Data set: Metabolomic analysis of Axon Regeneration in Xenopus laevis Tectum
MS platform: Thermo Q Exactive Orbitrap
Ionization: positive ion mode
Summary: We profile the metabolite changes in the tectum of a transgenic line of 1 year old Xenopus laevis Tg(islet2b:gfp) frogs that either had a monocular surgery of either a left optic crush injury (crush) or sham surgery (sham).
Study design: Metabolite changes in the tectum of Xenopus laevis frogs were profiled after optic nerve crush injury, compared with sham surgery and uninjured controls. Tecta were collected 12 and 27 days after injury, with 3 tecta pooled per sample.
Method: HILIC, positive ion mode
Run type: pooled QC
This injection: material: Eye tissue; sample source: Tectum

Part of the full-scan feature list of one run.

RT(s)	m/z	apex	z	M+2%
155	337.2450	3.2e5	-	-
155	268.2108	3.1e5	-	-
155	208.1172	3.0e5	-	-
155	325.1533	2.9e5	-	-
155	308.2419	2.8e5	-	-
155	296.2420	1.9e5	-	-
155	148.0963	1.9e5	-	-
155	244.1898	1.5e5	-	-
155	277.0767	1.3e5	-	-
155	166.0718	1.2e5	-	-
155	301.2918	9.9e4	-	-
155	322.2941	9.2e4	-	-
155	110.0713	8.1e4	-	-
155	336.2729	8.0e4	-	-
155	483.1638	7.9e4	-	-
155	224.1848	7.6e4	-	-
155	489.3597	7.6e4	-	-
155	85.0674	7.5e4	-	-
155	380.3355	5.9e4	-	-
155	285.2092	5.7e4	-	-
155	611.3724	5.5e4	-	-
155	252.1877	5.4e4	-	-
155	326.2160	5.3e4	-	-
155	430.2420	5.1e4	-	-
155	460.2523	4.9e4	-	-
155	130.1223	4.3e4	-	-
155	457.2924	4.1e4	-	-
155	157.1695	3.8e4	-	-
156	233.1739	1.7e5	-	-
156	332.3192	1.2e5	-	-
156	173.0779	8.5e4	-	-
156	336.3095	7.7e4	-	-
156	440.2659	7.2e4	-	-
156	278.2317	7.0e4	-	-
156	692.4037	5.8e4	-	-
156	414.3199	5.5e4	-	-
156	115.0865	5.5e4	-	-
156	472.3614	5.3e4	-	-
156	122.0711	3.7e4	-	-
157	100.0758	4.8e4	-	-
157	178.1068	2.8e4	-	-
159	83.0808	1.4e5	-	-
159	83.0402	6.5e4	-	-
160	864.5505	6.2e4	-	-
160	333.3286	5.5e4	-	-
160	151.0960	5.1e4	-	-
160	635.3646	5.1e4	-	-
161	272.0992	3.6e5	-	-
161	139.0691	8.3e4	-	-
161	811.5071	8.1e4	-	-
161	401.2603	6.1e4	-	-
161	130.0859	5.8e4	-	-
161	92.9456	4.5e4	-	-
164	131.0812	5.7e4	-	-
165	300.2885	4.0e5	-	-
165	305.1557	4.0e5	-	-
165	318.2778	3.9e5	1	-
165	127.1227	3.9e5	-	-
165	251.1843	3.9e5	-	-
165	342.3352	3.8e5	-	-
165	784.4871	3.6e5	1	-
165	354.4080	3.5e5	1	-
165	91.0543	3.3e5	-	-
165	263.0877	3.3e5	-	-
165	576.4083	3.3e5	-	-
165	376.3558	3.2e5	1	-
165	79.9901	3.2e5	-	-
165	312.2882	3.1e5	-	-
165	532.3822	3.0e5	1	-
165	242.2832	2.9e5	-	-
165	336.2359	2.8e5	-	-
165	330.3140	2.7e5	-	-
165	620.4344	2.7e5	1	-
165	153.1380	2.7e5	-	-
165	366.2906	2.6e5	-	-
165	196.2053	2.5e5	-	-
165	349.1816	2.5e5	-	-
165	239.1480	2.3e5	-	-
165	488.3562	2.3e5	-	-
165	828.5130	2.3e5	1	-
165	175.0011	2.3e5	-	-
165	270.2781	2.1e5	-	-
165	338.2593	2.1e5	-	-
165	353.1438	2.0e5	-	-
165	114.1276	2.0e5	-	-
165	193.1329	2.0e5	-	-
165	365.1557	2.0e5	-	-
165	158.1534	2.0e5	-	-
165	203.1746	1.8e5	-	-
165	393.2076	1.8e5	-	-
165	664.4604	1.8e5	-	-
165	285.3269	1.7e5	-	-
165	330.1984	1.7e5	-	-
165	282.1899	1.7e5	-	-
165	368.3507	1.7e5	-	-
165	390.3348	1.6e5	-	-
165	374.2609	1.5e5	-	-
165	388.2401	1.4e5	-	-
165	340.3195	1.4e5	-	-
165	810.5038	1.4e5	-	-
165	296.2933	1.4e5	-	-
165	214.2521	1.4e5	-	-
165	200.2366	1.4e5	-	-
165	437.2338	1.2e5	-	-
165	708.4866	1.2e5	-	-
165	252.1432	1.1e5	-	-
165	388.3194	1.1e5	-	-
165	277.1128	1.1e5	-	-
165	129.1383	1.1e5	-	-
165	372.2416	1.0e5	-	-
165	91.0534	1.0e5	-	-
165	71.0819	9.8e4	-	-
165	358.2262	9.5e4	-	-
165	111.0553	9.5e4	-	-
165	155.0688	9.3e4	-	-
165	752.5127	9.1e4	-	-
165	160.1326	9.1e4	-	-
165	550.6262	8.9e4	-	-
165	742.4471	8.5e4	-	-
165	359.2210	8.5e4	-	-
165	183.1850	8.4e4	-	-
165	195.0982	7.8e4	-	-
165	150.1272	7.7e4	-	-
165	291.2152	7.7e4	-	-
165	210.1332	7.5e4	-	-
165	286.2727	7.4e4	-	-
165	220.2052	7.3e4	-	-
165	126.1274	7.3e4	-	-
165	190.1067	7.2e4	-	-
165	143.1174	7.1e4	-	-
165	362.2465	7.1e4	-	-
165	336.2422	6.8e4	-	-
165	140.1258	6.3e4	-	-
165	576.4305	6.1e4	-	-
165	94.0654	6.0e4	-	-
165	678.4761	5.7e4	-	-
165	328.3196	5.7e4	-	-
165	310.2210	5.6e4	-	-
165	394.3219	5.4e4	-	-
165	746.5088	4.5e4	-	-
165	130.1223	4.5e4	-	-
166	812.5198	2.9e5	1	-
166	273.0832	2.2e5	-	-
166	423.2733	1.1e5	-	-
166	788.5199	8.4e4	-	-
166	772.5241	7.3e4	-	-
166	138.0909	5.6e4	-	-
166	295.0654	4.5e4	-	-
170	144.9817	2.1e5	-	-
170	137.0645	1.3e5	-	-
170	210.1344	8.0e4	-	-
170	134.0801	6.1e4	-	-
170	137.0527	2.6e4	-	-
171	786.5040	5.5e4	-	-
171	151.0610	4.4e4	-	-
173	200.0536	3.4e5	-	-
173	776.5567	2.4e5	1	17
173	814.5351	9.5e4	-	-
173	741.5235	6.4e4	-	-
174	790.5354	3.9e5	1	-
174	766.5369	3.5e5	1	-
174	762.5042	1.2e5	1	-
174	726.5410	8.6e4	-	-
174	183.1001	6.7e4	-	-
174	722.5064	5.6e4	-	-
175	362.3038	2.4e5	1	-
175	284.3381	2.4e5	-	-
175	872.5393	1.5e5	1	-
175	314.3404	9.3e4	-	-
175	289.2917	8.8e4	-	-
175	665.4640	6.8e4	-	-
175	174.1483	3.7e4	-	-
176	180.0583	3.7e5	-	-
176	738.5043	1.9e5	1	-
176	106.0457	1.8e5	-	-
176	432.2364	1.5e5	-	-
176	452.3201	1.3e5	-	-
176	445.2865	1.1e5	2	-
176	502.3718	8.8e4	-	-
176	399.2490	8.0e4	-	-
176	203.9948	7.5e4	-	-
176	148.9929	7.0e4	-	-
176	102.0663	4.0e4	-	-
178	728.5564	1.9e5	1	-
178	740.5205	1.7e5	-	-
178	83.0679	1.4e5	-	-
178	83.0526	1.3e5	-	-
178	709.4897	5.5e4	-	-
178	168.1126	5.1e4	-	-
178	309.2454	4.9e4	-	-
178	770.5569	4.8e4	-	-
178	414.3198	4.6e4	-	-
179	106.0863	2.6e5	-	-
179	87.0556	9.2e4	-	-
180	700.5251	1.8e5	1	-
180	344.2417	7.9e4	-	-
180	351.1997	6.8e4	-	-
180	702.5420	5.9e4	-	-
180	304.2472	4.3e4	-	-
182	196.0033	3.7e5	-	-
182	768.5520	2.9e5	1	-
182	199.0005	2.8e5	-	-
182	284.3235	2.0e5	-	-
182	237.0296	4.3e4	-	-
183	254.1588	4.4e4	-	-
184	79.0421	1.0e5	-	-
184	402.3563	9.8e4	-	-
184	187.1435	7.9e4	-	-
184	428.3718	7.7e4	-	-
184	600.3913	7.0e4	-	-
184	178.1221	5.8e4	-	-
184	322.1342	5.7e4	-	-
184	192.1224	4.9e4	-	-
184	140.0813	4.6e4	-	-
184	384.3457	4.1e4	-	-
184	342.1005	4.1e4	-	-
185	110.0713	5.4e4	-	-
185	251.2037	4.6e4	-	-
188	124.0867	3.6e5	-	-
188	460.2674	2.3e5	1	-
188	166.0718	1.9e5	-	-
188	599.3879	1.7e5	-	-
188	236.1498	1.7e5	-	-
188	452.2658	1.6e5	-	-
188	916.5652	1.2e5	1	-
188	369.3825	1.1e5	-	-
188	73.0765	1.1e5	-	-
188	244.2627	9.0e4	-	-
188	634.4502	8.8e4	-	-
188	113.0709	7.7e4	-	-
188	244.2263	7.7e4	-	-
188	250.1038	7.6e4	-	-
188	384.2940	7.4e4	-	-
188	207.0745	6.8e4	-	-
188	354.2835	5.3e4	-	-
188	300.3163	5.2e4	-	-
188	166.0857	4.8e4	-	-
188	327.2994	4.7e4	-	-
189	285.2890	3.9e5	1	-
189	282.3145	3.7e5	-	-
189	305.1558	3.4e5	-	-
189	462.3479	3.4e5	1	-
189	261.1298	2.9e5	-	-
189	155.1286	2.4e5	-	-
189	129.1019	2.3e5	-	-
189	326.2524	2.1e5	-	-
189	349.1818	1.9e5	-	-
189	312.2884	1.8e5	-	-
189	206.0821	1.7e5	-	-
189	467.2996	1.7e5	2	-
189	393.2844	1.7e5	-	-
189	83.0684	1.6e5	-	-
189	331.2077	1.5e5	-	-
189	378.1966	1.4e5	-	-
189	173.1068	1.4e5	-	-
189	334.2859	1.4e5	-	-
189	101.1075	1.3e5	-	-
189	546.3979	1.2e5	-	-
189	590.4242	1.2e5	-	-
189	220.0895	1.1e5	-	-
189	708.5088	1.0e5	-	-
189	960.5911	1.0e5	-	-
189	179.0632	9.3e4	-	-
189	680.4778	8.2e4	-	-
189	126.1275	8.0e4	-	-
189	99.0554	7.5e4	-	-
189	408.2435	7.4e4	-	-
189	274.2730	7.4e4	-	-
189	321.2914	7.3e4	-	-
189	430.3875	7.0e4	-	-
189	364.3195	6.1e4	-	-
189	371.3253	5.9e4	-	-
189	157.1331	5.8e4	-	-
189	117.1021	5.8e4	-	-
189	635.3646	5.7e4	-	-
189	131.0812	5.7e4	-	-
189	184.1706	5.4e4	-	-
189	124.1119	4.8e4	-	-
191	489.3125	1.3e5	2	-
191	83.0408	1.1e5	-	-
191	89.7285	5.4e4	-	-
192	735.5580	7.2e4	-	-
193	788.6134	1.4e5	-	-
193	168.1571	1.2e5	-	-
193	83.0811	1.0e5	-	-
194	304.2472	3.4e4	-	-
196	854.5665	3.3e5	1	-
196	852.5505	2.1e5	1	-
196	243.1483	1.6e5	-	-
196	830.5669	1.4e5	1	-
196	511.3256	1.3e5	2	-
196	346.2210	1.2e5	-	-
196	86.9508	6.8e4	-	-
196	802.5341	6.6e4	-	-
196	857.5844	4.7e4	-	-
197	828.5495	1.2e5	-	-
197	91.8623	1.0e5	-	-
197	212.9853	6.5e4	-	-
197	240.0268	5.7e4	-	-
197	241.0487	4.7e4	-	-
199	86.7269	7.8e4	-	-
199	84.2842	7.3e4	-	-
199	77.0714	5.8e4	-	-
200	81.3937	3.4e5	-	-
200	84.5081	2.9e5	-	-
200	81.3930	9.0e4	-	-
200	84.5075	8.9e4	-	-
203	244.2626	3.4e4	-	-
204	81.0459	2.5e5	-	-
204	533.3386	1.4e5	2	-
204	744.5515	8.9e4	1	-
204	764.5561	7.6e4	1	-
204	530.2858	6.7e4	-	-
204	95.0621	6.3e4	-	-
204	554.2856	6.0e4	-	-
204	742.5721	4.8e4	-	-
204	115.0501	3.7e4	-	-
206	818.6030	3.8e5	1	-
206	81.5052	3.8e5	-	-
206	89.6175	3.7e5	-	-
206	756.5513	3.6e5	1	-
206	84.6197	3.5e5	-	-
206	794.6039	3.1e5	1	-
206	716.5562	3.0e5	1	-
206	746.5675	2.8e5	1	-
206	772.6190	2.6e5	1	-
206	754.5341	2.5e5	1	-
206	790.5716	1.8e5	1	-
206	84.2842	1.8e5	-	-
206	229.1327	1.7e5	-	-
206	89.7290	1.7e5	-	-
206	86.9509	1.4e5	-	-
206	766.5723	1.4e5	1	-
206	86.7269	1.3e5	-	-
206	209.1641	1.3e5	-	-
206	89.6167	1.2e5	-	-
206	284.3234	1.1e5	-	-
206	142.1222	9.1e4	-	-
206	508.3017	8.8e4	-	-
206	772.5820	8.0e4	-	-
206	728.5194	7.5e4	-	-
206	856.5813	7.5e4	-	-
206	81.1697	7.4e4	-	-
206	89.8414	7.1e4	-	-
206	770.6037	7.0e4	-	-
206	768.5871	6.9e4	-	-
206	84.7312	6.9e4	-	-
206	829.5530	6.7e4	-	-
206	81.6166	6.5e4	-	-
206	86.8384	6.2e4	-	-
206	690.5405	6.1e4	-	-
206	87.0624	6.0e4	-	-
206	92.5081	5.9e4	-	-
206	184.0725	5.2e4	-	-
206	89.8405	5.1e4	-	-
206	272.2937	4.7e4	-	-
206	89.3935	4.2e4	-	-
206	275.1379	4.0e4	-	-
206	81.0467	3.5e4	-	-
206	577.4115	3.2e4	-	-
207	143.0811	7.6e4	-	-
207	179.1480	6.2e4	-	-
207	88.0953	5.9e4	-	-
207	108.0808	3.9e4	-	-
207	110.0713	3.9e4	-	-
208	760.6109	9.2e4	-	-
208	732.5783	9.2e4	-	-
208	170.1548	6.9e4	-	-
208	578.3676	5.3e4	-	-
212	577.3646	2.3e5	2	-
212	142.1586	2.2e5	-	-
212	555.3517	2.0e5	2	-
212	214.1809	1.7e5	-	-
212	84.5075	1.5e5	-	-
212	140.1429	8.3e4	-	-
212	350.3252	4.1e4	-	-
212	460.2672	3.9e4	-	-
212	463.3512	3.3e4	-	-
213	186.1481	1.1e5	-	-
213	91.8624	9.4e4	-	-
213	812.6033	6.5e4	-	-
213	212.2002	4.4e4	-	-
215	196.1519	5.1e4	-	-
215	140.1258	4.1e4	-	-
216	136.1117	2.2e5	-	-
216	464.3118	1.9e5	1	-
216	650.4367	7.9e4	-	-
217	599.3775	2.8e5	2	-
217	548.2727	1.1e5	-	-
217	504.3065	5.4e4	-	-
217	556.3551	4.4e4	-	-
217	183.1064	4.4e4	-	-
217	524.2734	4.3e4	-	-
217	428.3716	3.9e4	-	-
217	203.1828	3.3e4	-	-
219	882.5243	1.3e5	-	-
219	504.2970	6.6e4	-	-
220	457.2923	3.6e4	-	-
221	621.8923	2.6e5	-	-
221	259.1431	8.0e4	-	-
